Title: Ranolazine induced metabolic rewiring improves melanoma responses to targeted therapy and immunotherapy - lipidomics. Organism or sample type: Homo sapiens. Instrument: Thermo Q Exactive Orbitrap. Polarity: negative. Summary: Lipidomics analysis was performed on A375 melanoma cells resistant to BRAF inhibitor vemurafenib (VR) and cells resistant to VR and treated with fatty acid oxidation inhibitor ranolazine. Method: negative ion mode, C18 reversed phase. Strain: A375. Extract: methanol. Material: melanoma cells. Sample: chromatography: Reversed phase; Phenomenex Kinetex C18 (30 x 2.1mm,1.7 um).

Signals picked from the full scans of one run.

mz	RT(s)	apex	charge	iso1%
846.623	260	1.2e5	1	53
199.805	260	1.0e5	-	-
794.546	260	7.0e4	1	77
774.545	260	5.2e4	-	-
790.537	260	4.6e4	-	-
503.251	260	4.5e4	-	-
655.553	260	4.2e4	-	-
374.191	260	2.9e4	-	-
377.183	260	2.5e4	-	-
766.542	260	1.5e5	1	52
750.545	260	9.7e4	1	44
748.529	260	9.7e4	1	51
790.563	260	8.3e4	1	53
700.530	260	6.6e4	1	62
159.978	260	4.7e4	-	-
870.707	260	4.1e4	-	-
776.557	260	3.8e4	-	-
832.610	260	3.4e4	-	-
274.138	260	3.1e4	-	-
804.614	260	2.9e4	-	-
145.050	260	2.7e4	-	-
821.568	261	1.6e5	1	53
716.525	261	1.4e5	1	40
722.514	261	9.7e4	1	47
885.551	261	9.1e4	1	48
816.578	261	8.9e4	1	57
863.567	261	6.1e4	1	55
746.514	261	5.8e4	-	-
804.577	261	5.0e4	-	-
820.562	261	4.9e4	-	-
793.533	261	4.9e4	-	-
747.519	261	4.8e4	-	-
842.594	261	4.6e4	-	-
792.578	261	4.3e4	-	-
887.565	261	4.2e4	-	-
764.522	261	4.0e4	-	-
714.510	261	3.3e4	-	-
807.553	261	3.2e4	-	-
393.214	261	3.0e4	-	-
593.374	261	2.7e4	-	-
